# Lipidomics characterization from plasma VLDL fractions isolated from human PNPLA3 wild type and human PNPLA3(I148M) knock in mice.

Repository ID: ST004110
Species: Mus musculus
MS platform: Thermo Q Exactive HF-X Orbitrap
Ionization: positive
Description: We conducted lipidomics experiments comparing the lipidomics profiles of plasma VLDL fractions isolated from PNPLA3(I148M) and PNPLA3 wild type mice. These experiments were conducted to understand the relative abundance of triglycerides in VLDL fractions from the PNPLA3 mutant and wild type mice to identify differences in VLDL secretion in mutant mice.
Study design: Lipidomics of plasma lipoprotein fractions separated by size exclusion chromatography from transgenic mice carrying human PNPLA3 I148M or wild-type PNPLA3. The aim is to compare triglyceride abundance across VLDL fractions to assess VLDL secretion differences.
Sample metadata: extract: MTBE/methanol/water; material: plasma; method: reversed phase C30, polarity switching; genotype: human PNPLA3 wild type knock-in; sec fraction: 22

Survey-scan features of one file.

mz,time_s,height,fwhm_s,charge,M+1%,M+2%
335.978,1392,1.6e5,11,-,-,-
219.145,1392,2.6e5,189,-,-,-
331.209,1392,1.6e5,15,-,-,-
214.180,1392,1.6e5,33,-,-,-
278.269,1392,1.6e5,20,-,-,-
723.722,1392,1.5e5,10,-,-,-
254.094,1393,5.5e5,238,-,-,-
965.039,1393,4.9e5,148,-,-,-
759.673,1393,3.5e5,144,-,-,-
948.898,1393,3.0e5,11,-,-,-
787.687,1393,2.2e5,7,-,-,-
1071.939,1393,1.8e5,28,-,-,-
419.315,1393,1.7e5,23,-,-,-
524.367,1393,1.7e5,9,-,-,-
830.710,1393,1.7e5,8,-,-,-
744.674,1393,1.7e5,7,-,-,-
610.596,1393,1.5e5,8,-,-,-
279.158,1393,1.5e5,10,-,-,-
963.908,1394,5.5e5,37,-,-,-
761.671,1394,3.1e5,134,-,-,-
773.786,1394,2.5e5,111,-,-,-
1078.165,1394,1.7e5,4,-,-,-
582.564,1394,1.4e5,6,-,-,-
993.071,1395,5.0e5,151,-,-,-
897.825,1395,2.6e5,5,-,-,-
432.281,1396,1.6e5,13,-,-,-
228.146,1396,1.5e5,15,-,-,-
829.849,1396,1.4e5,10,-,-,-
432.238,1397,1.9e5,54,-,-,-
408.332,1397,1.9e5,43,-,-,-
813.853,1397,1.4e5,8,-,-,-
215.079,1398,4.6e5,146,-,-,-
248.124,1398,2.0e5,81,-,-,-
320.256,1398,1.9e5,71,-,-,-
207.149,1398,1.8e5,17,-,-,-
806.815,1398,1.8e5,8,-,-,-
518.260,1398,1.7e5,20,-,-,-
989.928,1398,1.4e5,5,-,-,-
751.633,1399,2.3e5,136,-,-,-
345.188,1399,2.2e5,26,-,-,-
